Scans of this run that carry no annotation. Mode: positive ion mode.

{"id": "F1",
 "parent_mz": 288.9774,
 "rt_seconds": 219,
 "peaks": {"107.0500": 100,"107.0669": 26,"121.0321": 31,"141.9874": 26,"142.0680": 24,"149.0226": 31,"153.0173": 53,"207.0076": 25,"216.0796": 29,"274.9208": 25}}

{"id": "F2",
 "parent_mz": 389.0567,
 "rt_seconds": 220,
 "peaks": {"118.0414": 24,"121.0762": 33,"138.9962": 21,"147.0532": 56,"149.0212": 29,"175.0496": 58,"193.0537": 38,"203.0777": 22,"246.1236": 100,"247.1285": 38}}

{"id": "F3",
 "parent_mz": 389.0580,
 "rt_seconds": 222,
 "peaks": {"106.0909": 12,"119.0599": 22,"121.0761": 34,"147.0560": 100,"175.0499": 54,"195.1086": 14,"205.1307": 25,"218.1266": 16,"246.1225": 54,"247.1322": 14}}

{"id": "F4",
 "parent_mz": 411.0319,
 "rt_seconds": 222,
 "peaks": {"127.0825": 49,"138.0517": 64,"139.0595": 43,"175.0413": 42,"231.1243": 39,"249.0163": 48,"268.1026": 39,"314.1107": 100,"315.1586": 45,"348.1537": 52}}

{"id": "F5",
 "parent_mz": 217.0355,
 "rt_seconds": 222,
 "peaks": {"113.9580": 81,"115.0529": 61,"115.9575": 62,"134.9895": 56,"140.0116": 66,"158.9431": 66,"197.0730": 72,"209.8119": 100}}

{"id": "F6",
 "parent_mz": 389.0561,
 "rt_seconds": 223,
 "peaks": {"119.0620": 14,"121.0767": 20,"147.0258": 7,"147.0559": 100,"175.0496": 21,"175.1296": 8,"201.1027": 7,"205.1324": 12,"246.1225": 64,"247.1262": 12}}

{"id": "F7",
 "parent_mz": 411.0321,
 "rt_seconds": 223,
 "peaks": {"138.0523": 72,"147.0547": 78,"215.0385": 69,"242.0989": 58,"263.0950": 78,"268.1061": 56,"303.1698": 49,"314.1081": 100,"315.1230": 58,"405.1640": 46}}

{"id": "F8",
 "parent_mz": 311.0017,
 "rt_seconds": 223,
 "peaks": {"103.9777": 23,"116.0475": 20,"131.0597": 19,"146.0231": 100,"147.0286": 33,"205.8837": 19,"206.0647": 22,"218.1437": 23,"269.0683": 20,"276.1034": 22}}

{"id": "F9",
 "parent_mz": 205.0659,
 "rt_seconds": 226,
 "peaks": {"117.0617": 73,"139.9670": 53,"144.1848": 65,"155.0223": 79,"157.9936": 81,"164.0241": 65,"164.0573": 68,"179.0774": 80,"182.0271": 52,"196.0779": 100}}

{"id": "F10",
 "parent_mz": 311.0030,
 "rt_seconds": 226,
 "peaks": {"118.0275": 6,"120.0448": 7,"145.9988": 4,"146.0244": 100,"147.0271": 5,"177.0646": 10,"181.0636": 4,"198.0876": 4,"233.0711": 4,"252.0668": 12}}

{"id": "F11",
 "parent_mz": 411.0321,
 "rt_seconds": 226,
 "peaks": {"138.0527": 60,"215.0454": 17,"226.7849": 17,"246.1253": 21,"247.1418": 15,"263.1027": 28,"268.1050": 22,"278.0450": 15,"314.1120": 100,"315.1181": 34}}

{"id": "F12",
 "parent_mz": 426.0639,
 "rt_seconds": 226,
 "peaks": {"103.0605": 25,"104.0631": 25,"121.0631": 73,"136.0750": 100,"147.0549": 26,"190.0859": 43,"218.0849": 44,"244.9098": 29,"261.1219": 83,"299.0499": 25}}

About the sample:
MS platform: maXis
Sample: method: Bruker maXis qTOF, positive ESI, C18 reversed phase LC-MS/MS; run type: standard; material: natural product library compound MLS000563519
Study: NIH Natural Products Library
Repository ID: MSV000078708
